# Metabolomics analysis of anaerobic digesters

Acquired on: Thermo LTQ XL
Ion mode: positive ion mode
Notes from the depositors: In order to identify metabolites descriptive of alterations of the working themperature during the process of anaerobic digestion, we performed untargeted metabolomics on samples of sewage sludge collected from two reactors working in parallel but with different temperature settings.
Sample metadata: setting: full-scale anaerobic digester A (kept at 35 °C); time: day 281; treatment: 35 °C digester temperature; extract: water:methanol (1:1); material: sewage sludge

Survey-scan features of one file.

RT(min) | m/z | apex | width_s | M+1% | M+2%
5.06 | 496.420 | 8.9e3 | 21 | - | -
5.07 | 120.966 | 1.3e4 | 6 | - | -
5.07 | 394.352 | 1.1e4 | 76 | - | -
5.07 | 168.068 | 7.9e3 | 20 | - | -
5.09 | 210.079 | 8.0e3 | 26 | - | -
5.11 | 69.044 | 1.5e5 | 13 | - | -
5.11 | 388.253 | 3.9e4 | 83 | - | -
5.12 | 124.087 | 1.1e4 | 16 | - | -
5.14 | 175.107 | 1.0e4 | 13 | - | -
5.14 | 409.183 | 7.5e3 | 27 | - | -
5.17 | 206.024 | 8.3e3 | 26 | - | -
5.18 | 228.195 | 9.0e3 | 40 | - | -
5.20 | 88.075 | 3.8e5 | 20 | - | -
5.20 | 59.060 | 3.1e5 | 15 | - | -
5.20 | 143.081 | 1.9e4 | 37 | - | -
5.20 | 99.055 | 8.5e3 | 18 | - | -
5.23 | 104.992 | 9.7e3 | 11 | - | -
5.23 | 112.896 | 9.5e3 | 10 | - | -
5.23 | 459.353 | 7.4e3 | 8 | - | -
5.24 | 96.922 | 8.7e3 | 7 | - | -
5.26 | 164.110 | 3.2e5 | 6 | 3 | -
5.26 | 105.042 | 1.8e4 | 29 | - | -
5.26 | 165.109 | 8.5e3 | 12 | - | -
5.26 | 89.079 | 8.3e3 | 23 | - | -
5.26 | 73.039 | 8.1e3 | 19 | - | -
5.26 | 60.063 | 7.4e3 | 12 | - | -
5.28 | 415.324 | 1.3e4 | 57 | - | -
5.28 | 286.098 | 7.1e3 | 10 | - | -
5.29 | 142.016 | 2.4e4 | 37 | - | -
5.31 | 60.044 | 3.4e5 | 4 | - | -
5.31 | 288.116 | 1.2e4 | 11 | - | -
5.31 | 64.016 | 1.0e4 | 8 | - | -
5.31 | 300.965 | 9.4e3 | 32 | - | -
5.32 | 59.060 | 3.4e5 | 6 | - | -
5.32 | 124.086 | 1.4e4 | 17 | - | -
5.32 | 251.077 | 1.2e4 | 24 | - | -
5.34 | 74.096 | 5.3e4 | 49 | - | -
5.34 | 325.072 | 1.2e4 | 12 | - | -
5.34 | 227.127 | 8.3e3 | 16 | - | -
5.35 | 269.080 | 7.7e4 | 62 | 10 | -
5.35 | 546.398 | 1.6e4 | 4 | - | -
5.35 | 526.430 | 1.3e4 | 38 | - | -
5.35 | 368.028 | 8.3e3 | 30 | - | -
5.37 | 59.060 | 3.7e5 | 5 | - | -
5.37 | 164.110 | 3.6e5 | 6 | - | -
5.37 | 88.075 | 3.4e5 | 6 | 3 | -
5.37 | 459.350 | 8.8e3 | 53 | - | -
5.37 | 131.081 | 8.3e3 | 38 | - | -
5.38 | 370.295 | 4.2e4 | 165 | - | -
5.38 | 129.065 | 1.4e4 | 6 | - | -
5.38 | 166.097 | 7.2e3 | 65 | - | -
5.40 | 286.124 | 7.3e3 | 17 | - | -
5.41 | 414.321 | 3.8e4 | 168 | - | -
5.41 | 105.042 | 2.1e4 | 7 | - | -
5.41 | 286.119 | 1.6e4 | 15 | - | -
5.43 | 83.060 | 3.3e4 | 65 | - | -
5.43 | 251.069 | 1.6e4 | 60 | - | -
5.44 | 96.921 | 1.0e4 | 25 | - | -
5.46 | 112.050 | 2.4e5 | 6 | - | -
5.46 | 286.108 | 1.9e4 | 27 | - | -
5.46 | 325.072 | 1.3e4 | 13 | - | -
5.47 | 164.110 | 4.1e5 | 6 | - | -
5.47 | 69.044 | 1.4e5 | 12 | - | -
5.47 | 80.993 | 9.8e3 | 12 | - | -
5.49 | 88.075 | 3.5e5 | 14 | - | -
5.49 | 286.120 | 1.9e4 | 25 | - | -
5.49 | 512.414 | 7.2e3 | 11 | - | -
5.50 | 60.044 | 3.9e5 | 6 | 1 | -
5.50 | 127.086 | 9.3e3 | 28 | - | -
5.52 | 83.060 | 3.1e4 | 5 | - | -
5.52 | 111.066 | 2.1e4 | 9 | - | -
5.52 | 205.118 | 1.1e4 | 27 | - | -
5.52 | 198.922 | 1.1e4 | 10 | - | -
5.52 | 103.955 | 8.7e3 | 16 | - | -
5.54 | 166.072 | 9.8e3 | 30 | - | -
5.55 | 326.068 | 1.2e4 | 3 | - | -
5.55 | 288.117 | 1.2e4 | 15 | - | -
5.55 | 284.221 | 1.0e4 | 25 | - | -
5.57 | 515.243 | 2.5e4 | 10 | 40 | -
5.57 | 104.992 | 1.5e4 | 12 | - | -
5.58 | 111.066 | 3.3e4 | 12 | - | -
5.58 | 166.974 | 1.5e4 | 22 | - | -
5.58 | 397.294 | 1.1e4 | 28 | - | -
5.60 | 268.097 | 2.5e4 | 16 | - | -
5.60 | 286.121 | 2.5e4 | 11 | - | -
5.60 | 141.065 | 1.2e4 | 27 | - | -
5.60 | 274.280 | 9.9e3 | 20 | - | -
5.60 | 267.171 | 9.0e3 | 108 | - | -
5.61 | 83.060 | 3.2e4 | 25 | - | -
5.61 | 104.992 | 1.7e4 | 3 | - | -
5.61 | 168.933 | 1.1e4 | 21 | - | -
5.61 | 81.520 | 9.6e3 | 7 | - | -
5.61 | 113.045 | 7.9e3 | 26 | - | -
5.61 | 435.250 | 7.4e3 | 25 | - | -
5.63 | 60.044 | 3.2e5 | 6 | 2 | -
5.63 | 69.044 | 1.6e5 | 33 | - | -
5.63 | 81.987 | 6.7e4 | 50 | - | -
5.63 | 289.113 | 9.2e3 | 8 | - | -
5.63 | 193.143 | 8.0e3 | 37 | - | -
5.64 | 276.280 | 7.5e3 | 35 | - | -
5.66 | 105.042 | 2.6e4 | 14 | - | -
5.66 | 145.096 | 1.2e4 | 34 | - | -
5.66 | 286.125 | 8.5e3 | 7 | - | -
5.67 | 177.032 | 4.5e4 | 63 | - | -
5.67 | 286.107 | 1.8e4 | 8 | - | -
5.67 | 386.238 | 1.7e4 | 33 | - | -
5.67 | 80.993 | 1.7e4 | 18 | - | -
5.67 | 404.248 | 1.3e4 | 35 | - | -
5.67 | 206.024 | 9.4e3 | 16 | - | -
5.69 | 144.982 | 1.8e5 | 54 | - | -
5.69 | 287.116 | 1.3e5 | 61 | - | -
5.69 | 307.035 | 1.4e4 | 27 | - | -
5.69 | 223.038 | 7.2e3 | 29 | - | -
5.70 | 146.980 | 5.9e4 | 65 | 8 | -
5.70 | 438.379 | 1.2e4 | 11 | - | -
5.72 | 372.347 | 2.5e4 | 50 | - | -
5.72 | 325.072 | 1.6e4 | 27 | - | -
5.72 | 120.966 | 1.4e4 | 13 | - | -
5.72 | 184.928 | 1.1e4 | 26 | - | -
5.72 | 286.127 | 8.6e3 | 10 | - | -
5.73 | 364.091 | 9.5e3 | 36 | - | -
5.75 | 145.985 | 7.2e3 | 10 | - | -
5.76 | 88.075 | 3.3e5 | 11 | - | -
5.76 | 288.109 | 7.6e4 | 54 | 9 | -
5.76 | 571.219 | 1.0e4 | 9 | - | -
5.76 | 373.350 | 8.3e3 | 34 | - | -
5.76 | 172.152 | 7.4e3 | 15 | - | -
5.78 | 114.091 | 1.9e4 | 65 | - | -
5.78 | 195.122 | 9.3e3 | 35 | - | -
5.79 | 286.108 | 2.2e4 | 15 | - | -
5.79 | 152.959 | 1.6e4 | 22 | - | -
5.79 | 389.062 | 9.2e3 | 19 | - | -
5.79 | 300.965 | 7.5e3 | 24 | - | -
5.81 | 111.066 | 4.8e4 | 11 | - | -
5.81 | 89.079 | 7.8e3 | 7 | - | -
5.82 | 513.203 | 2.4e4 | 17 | - | -
5.82 | 105.042 | 2.1e4 | 15 | - | -
5.82 | 140.001 | 1.9e4 | 37 | - | -
5.82 | 80.993 | 1.0e4 | 11 | - | -
5.82 | 274.267 | 1.0e4 | 40 | - | -
5.82 | 82.052 | 8.8e3 | 31 | - | -
5.85 | 101.071 | 1.2e5 | 34 | - | -
5.85 | 432.280 | 4.2e4 | 25 | - | -
5.85 | 112.895 | 1.9e4 | 8 | - | -
5.85 | 553.208 | 1.4e4 | 37 | - | -
5.85 | 319.303 | 8.1e3 | 6 | - | -
5.87 | 152.056 | 3.8e5 | 9 | - | -
5.87 | 111.066 | 3.3e4 | 21 | - | -
5.87 | 99.055 | 7.7e3 | 25 | - | -
5.89 | 165.109 | 2.4e4 | 16 | - | -
5.90 | 324.069 | 1.9e5 | 53 | - | -
5.90 | 181.028 | 2.2e4 | 26 | - | -
5.90 | 268.097 | 1.6e4 | 14 | - | -
5.90 | 453.209 | 9.0e3 | 26 | - | -
5.90 | 340.144 | 8.5e3 | 23 | - | -
5.90 | 274.280 | 8.1e3 | 23 | - | -
5.90 | 433.283 | 8.0e3 | 17 | - | -
5.93 | 104.992 | 2.9e4 | 10 | - | -
5.93 | 182.948 | 2.0e4 | 7 | - | -
5.93 | 228.093 | 7.7e3 | 16 | - | -
5.95 | 88.075 | 2.5e5 | 11 | - | -
5.95 | 268.103 | 1.6e5 | 40 | - | -
5.95 | 266.053 | 6.3e4 | 25 | - | -
5.95 | 200.902 | 2.0e4 | 5 | - | -
5.95 | 250.079 | 1.5e4 | 20 | - | -
5.95 | 151.096 | 8.8e3 | 21 | - | -
5.96 | 339.141 | 7.3e4 | 16 | - | -
5.96 | 448.274 | 8.4e3 | 27 | - | -
5.96 | 289.112 | 7.8e3 | 8 | - | -
5.98 | 165.109 | 2.4e4 | 7 | - | -
5.98 | 415.324 | 9.2e3 | 44 | - | -
5.98 | 205.874 | 9.1e3 | 10 | - | -
5.98 | 391.224 | 8.5e3 | 60 | - | -
5.98 | 375.250 | 7.5e3 | 13 | - | -
5.99 | 113.070 | 2.9e4 | 11 | - | -
5.99 | 302.305 | 2.8e4 | 60 | - | -
5.99 | 370.331 | 1.9e4 | 36 | - | -
5.99 | 495.193 | 1.6e4 | 10 | - | -
5.99 | 306.263 | 1.5e4 | 5 | - | -
5.99 | 325.073 | 1.3e4 | 24 | - | -
5.99 | 430.264 | 1.2e4 | 39 | - | -
5.99 | 326.068 | 1.2e4 | 15 | - | -
5.99 | 291.061 | 7.3e3 | 15 | - | -
6.01 | 200.023 | 9.4e3 | 14 | - | -
6.01 | 80.993 | 9.3e3 | 11 | - | -
6.02 | 112.052 | 1.6e4 | 10 | - | -
6.05 | 112.895 | 3.0e4 | 35 | - | -
6.05 | 105.042 | 1.9e4 | 9 | - | -
6.05 | 269.107 | 1.8e4 | 27 | - | -
6.05 | 113.047 | 7.1e3 | 19 | - | -
6.07 | 326.066 | 1.5e4 | 33 | - | -
6.07 | 287.154 | 9.0e3 | 18 | - | -
6.08 | 96.921 | 2.3e4 | 25 | - | -
6.08 | 152.959 | 1.8e4 | 9 | - | -
6.10 | 104.992 | 4.0e4 | 8 | - | -
6.11 | 64.015 | 3.9e5 | 6 | - | -
6.11 | 455.188 | 2.4e5 | 16 | 13 | 3
6.11 | 120.966 | 2.8e4 | 24 | - | -
6.11 | 254.175 | 2.3e4 | 17 | - | -
6.11 | 325.069 | 9.8e3 | 7 | - | -
6.11 | 522.595 | 8.1e3 | 19 | 52 | -
6.13 | 165.109 | 2.5e4 | 5 | - | -
6.13 | 379.147 | 1.1e4 | 26 | - | -
6.13 | 550.627 | 9.0e3 | 11 | - | -
6.14 | 60.044 | 2.6e5 | 10 | - | -
6.14 | 286.150 | 5.9e4 | 19 | - | -
6.14 | 114.892 | 1.3e4 | 16 | - | -
6.14 | 455.351 | 1.1e4 | 6 | - | -
6.16 | 114.066 | 7.3e3 | 28 | - | -
6.17 | 471.182 | 1.5e4 | 18 | - | -
6.17 | 268.098 | 7.5e3 | 5 | - | -
6.19 | 307.063 | 9.2e3 | 16 | - | -
6.22 | 286.107 | 7.3e3 | 15 | - | -
6.24 | 152.056 | 4.1e5 | 9 | - | -
6.24 | 79.989 | 3.2e5 | 11 | - | -
6.24 | 114.091 | 1.0e4 | 7 | - | -
6.25 | 164.112 | 1.4e4 | 8 | - | -
6.25 | 388.254 | 8.4e3 | 9 | - | -
6.25 | 493.304 | 7.6e3 | 15 | - | -
6.27 | 491.298 | 1.4e5 | 13 | - | -
6.27 | 511.395 | 5.7e4 | 15 | 27 | -
6.27 | 124.086 | 2.2e4 | 37 | - | -
6.27 | 498.400 | 9.1e3 | 20 | - | -
6.27 | 382.027 | 7.7e3 | 27 | - | -
6.28 | 101.071 | 2.2e5 | 20 | - | -
6.28 | 523.301 | 8.0e3 | 27 | - | -
6.30 | 60.044 | 3.1e5 | 8 | - | -
6.30 | 165.109 | 3.4e4 | 11 | - | -
6.30 | 190.012 | 2.7e4 | 11 | - | -
6.30 | 113.071 | 1.5e4 | 24 | - | -
6.30 | 290.085 | 1.5e4 | 24 | - | -
6.30 | 493.296 | 1.1e4 | 15 | - | -
6.31 | 88.075 | 9.4e4 | 5 | - | -
6.31 | 306.059 | 7.2e4 | 28 | - | -
6.31 | 492.301 | 3.8e4 | 12 | - | -
6.31 | 246.242 | 7.9e3 | 13 | - | -
6.33 | 476.305 | 6.9e4 | 12 | 17 | -
6.33 | 326.378 | 6.4e4 | 8 | 22 | -
6.33 | 455.347 | 1.6e4 | 21 | - | -
6.33 | 153.059 | 1.4e4 | 6 | - | -
6.33 | 306.263 | 1.1e4 | 28 | - | -
6.33 | 136.940 | 7.9e3 | 8 | - | -
6.34 | 123.091 | 8.8e4 | 20 | 6 | -
6.36 | 459.350 | 1.3e4 | 20 | - | -
6.37 | 481.261 | 9.3e3 | 16 | - | -
6.37 | 326.067 | 8.0e3 | 13 | - | -
6.37 | 503.376 | 7.5e3 | 13 | - | -
6.39 | 497.234 | 2.0e4 | 14 | - | -
6.39 | 363.141 | 1.0e4 | 25 | - | -
6.39 | 326.157 | 9.2e3 | 25 | - | -
6.39 | 408.209 | 7.3e3 | 11 | - | -
6.40 | 286.310 | 1.4e4 | 12 | - | -
6.40 | 381.152 | 1.1e4 | 29 | - | -
6.42 | 282.048 | 1.3e4 | 9 | - | -
6.43 | 244.092 | 5.0e4 | 30 | - | -
6.43 | 165.109 | 4.1e4 | 6 | - | -
6.43 | 270.315 | 2.1e4 | 7 | - | -
6.43 | 164.116 | 7.7e3 | 5 | - | -
6.45 | 342.212 | 3.3e4 | 24 | - | -
6.45 | 332.331 | 1.7e4 | 13 | - | -
6.45 | 117.113 | 1.2e4 | 16 | - | -
6.45 | 153.089 | 7.1e3 | 9 | - | -
6.46 | 118.086 | 6.1e4 | 43 | - | -
6.46 | 111.066 | 2.0e4 | 26 | - | -
6.46 | 360.222 | 1.9e4 | 24 | - | -
6.46 | 356.389 | 1.5e4 | 8 | - | -
6.46 | 112.896 | 1.5e4 | 8 | - | -
6.46 | 302.268 | 7.3e3 | 10 | - | -
6.48 | 406.202 | 1.3e5 | 32 | - | -
6.48 | 104.992 | 1.5e4 | 5 | - | -
6.48 | 274.237 | 1.5e4 | 27 | - | -
6.48 | 83.060 | 1.5e4 | 9 | - | -
6.48 | 474.290 | 1.2e4 | 19 | - | -
6.49 | 101.071 | 3.2e5 | 21 | - | -
6.51 | 165.109 | 5.0e4 | 5 | - | -
6.51 | 223.074 | 9.5e3 | 16 | - | -
6.51 | 329.324 | 7.8e3 | 7 | - | -
6.52 | 60.044 | 3.0e5 | 8 | - | -
6.52 | 304.299 | 1.5e5 | 6 | 19 | -
6.52 | 276.280 | 9.4e4 | 4 | - | -
6.52 | 407.205 | 3.7e4 | 33 | - | -
6.52 | 274.251 | 2.2e4 | 13 | - | -
6.52 | 124.087 | 1.2e4 | 11 | - | -
6.52 | 96.921 | 1.1e4 | 10 | - | -
6.52 | 512.415 | 7.4e3 | 29 | - | -
6.54 | 274.293 | 2.1e4 | 9 | - | -
6.54 | 274.253 | 1.8e4 | 22 | - | -
6.54 | 391.353 | 7.8e3 | 6 | - | -
6.55 | 105.042 | 7.2e3 | 33 | - | -
6.57 | 274.264 | 3.8e4 | 5 | - | -
6.57 | 274.258 | 2.6e4 | 5 | - | -
6.57 | 274.405 | 2.2e4 | 17 | - | -
6.57 | 274.142 | 2.0e4 | 17 | - | -
6.57 | 112.888 | 1.1e4 | 15 | - | -
6.58 | 300.289 | 1.0e5 | 9 | 19 | -
6.58 | 274.266 | 9.2e4 | 9 | - | -
6.58 | 276.280 | 9.0e4 | 14 | - | -
6.58 | 358.342 | 4.0e4 | 10 | - | -
6.58 | 165.109 | 2.5e4 | 4 | - | -
6.58 | 274.301 | 1.6e4 | 17 | - | -
6.58 | 274.245 | 1.5e4 | 9 | - | -
6.58 | 536.326 | 7.3e3 | 12 | - | -
6.61 | 274.261 | 4.4e4 | 18 | - | -
6.61 | 274.286 | 4.1e4 | 18 | - | -
6.61 | 274.259 | 3.1e4 | 15 | - | -
6.61 | 274.303 | 1.2e4 | 14 | - | -
6.63 | 275.269 | 2.2e4 | 7 | - | -
6.63 | 275.284 | 1.8e4 | 18 | - | -
6.65 | 79.989 | 2.5e5 | 8 | - | -
6.65 | 286.273 | 8.5e3 | 11 | - | -
6.65 | 95.060 | 8.1e3 | 9 | - | -
6.66 | 114.091 | 1.5e4 | 18 | - | -
6.66 | 521.335 | 1.1e4 | 30 | - | -
6.66 | 378.321 | 7.9e3 | 6 | - | -
6.66 | 503.376 | 7.4e3 | 10 | - | -
6.68 | 330.311 | 3.1e4 | 11 | 26 | -
6.68 | 274.288 | 2.8e4 | 21 | - | -
6.68 | 326.067 | 9.8e3 | 6 | - | -
6.68 | 415.323 | 8.3e3 | 10 | - | -
6.69 | 274.280 | 1.1e5 | 18 | 18 | -
6.69 | 274.267 | 9.8e4 | 11 | 28 | -
6.69 | 272.258 | 8.3e4 | 12 | 19 | 28
6.69 | 368.424 | 7.2e4 | 9 | 22 | -
6.69 | 274.208 | 1.6e4 | 19 | - | -
6.71 | 274.282 | 6.4e4 | 5 | - | -
6.71 | 520.331 | 4.2e4 | 14 | - | -
6.71 | 165.109 | 3.8e4 | 6 | - | -
6.71 | 243.287 | 2.6e4 | 24 | - | -
6.71 | 81.044 | 1.1e4 | 25 | - | -
6.71 | 96.921 | 9.8e3 | 14 | - | -
6.71 | 463.302 | 8.8e3 | 39 | - | -
6.72 | 60.044 | 3.3e5 | 14 | - | -
6.72 | 284.098 | 6.4e4 | 18 | 12 | -
6.72 | 258.242 | 6.2e4 | 8 | 13 | -
6.72 | 274.296 | 1.6e4 | 14 | - | -
6.72 | 585.425 | 1.2e4 | 10 | - | -
6.72 | 81.987 | 1.1e4 | 15 | - | -
6.74 | 541.260 | 1.4e4 | 27 | - | -
6.74 | 518.315 | 1.3e4 | 12 | - | -
6.74 | 316.295 | 1.3e4 | 13 | - | -
6.74 | 96.921 | 1.0e4 | 27 | - | -
6.75 | 242.284 | 1.8e5 | 27 | - | -
6.75 | 322.054 | 1.5e4 | 13 | - | -
6.75 | 200.022 | 1.2e4 | 23 | - | -
6.76 | 79.989 | 2.7e5 | 11 | - | -
6.76 | 246.242 | 5.8e4 | 15 | - | -
6.76 | 287.116 | 5.7e4 | 36 | - | -
6.76 | 527.383 | 1.1e4 | 15 | 71 | -
6.76 | 556.403 | 9.3e3 | 10 | 82 | -
6.76 | 331.339 | 9.2e3 | 19 | - | -
6.76 | 316.321 | 8.5e3 | 32 | - | -
6.78 | 358.367 | 2.6e4 | 39 | - | -
6.78 | 643.468 | 7.9e3 | 8 | - | -
6.80 | 356.352 | 2.3e4 | 22 | - | -
6.81 | 165.109 | 6.0e4 | 6 | - | -
6.81 | 330.336 | 4.3e4 | 23 | - | -
6.81 | 284.330 | 2.2e4 | 5 | - | -
6.81 | 274.263 | 2.2e4 | 4 | - | -
6.81 | 362.326 | 2.1e4 | 15 | 25 | -
6.81 | 274.339 | 1.1e4 | 9 | - | -
6.81 | 286.119 | 9.9e3 | 11 | - | -
6.81 | 286.106 | 8.3e3 | 18 | - | -
6.81 | 313.154 | 7.1e3 | 11 | - | -
6.83 | 111.066 | 2.1e4 | 14 | - | -
6.83 | 498.363 | 9.3e3 | 10 | - | -
6.83 | 375.251 | 7.3e3 | 6 | - | -
6.86 | 81.987 | 9.7e3 | 8 | - | -
6.87 | 60.044 | 3.5e5 | 7 | - | -
6.87 | 302.305 | 5.8e4 | 29 | - | -
6.87 | 328.320 | 3.0e4 | 42 | - | -
6.87 | 274.268 | 2.9e4 | 7 | - | -
6.87 | 275.271 | 1.0e4 | 5 | - | -
6.87 | 326.066 | 8.8e3 | 29 | - | -
6.89 | 176.139 | 2.5e4 | 31 | - | -
6.89 | 120.966 | 1.2e4 | 7 | - | -
6.89 | 320.295 | 1.1e4 | 8 | - | -
6.89 | 411.321 | 1.1e4 | 28 | - | -
6.90 | 244.263 | 2.9e5 | 7 | 11 | -
6.90 | 104.992 | 9.7e3 | 7 | - | -
6.92 | 83.060 | 1.1e4 | 9 | - | -
6.92 | 114.893 | 9.9e3 | 13 | - | -
6.92 | 225.134 | 8.6e3 | 10 | - | -
6.93 | 79.989 | 2.8e5 | 5 | - | -
6.93 | 370.331 | 2.8e4 | 28 | 27 | -
6.93 | 303.308 | 1.1e4 | 40 | - | -
6.93 | 359.371 | 7.3e3 | 10 | - | -
6.95 | 564.357 | 3.3e4 | 24 | 47 | -
6.95 | 228.268 | 2.7e4 | 6 | - | -
6.95 | 264.195 | 8.8e3 | 8 | - | -
6.96 | 60.044 | 3.6e5 | 5 | - | -
6.96 | 218.211 | 4.3e4 | 15 | - | -
6.96 | 214.252 | 2.2e4 | 7 | - | -
6.96 | 536.326 | 1.0e4 | 22 | - | -
6.98 | 88.075 | 9.1e4 | 42 | - | -
6.98 | 372.347 | 4.8e4 | 26 | - | -
6.98 | 585.287 | 2.2e4 | 10 | - | -
6.99 | 117.113 | 1.6e4 | 13 | - | -
6.99 | 260.258 | 1.2e4 | 14 | - | -
6.99 | 321.152 | 1.1e4 | 10 | - | -
6.99 | 286.310 | 9.1e3 | 7 | - | -
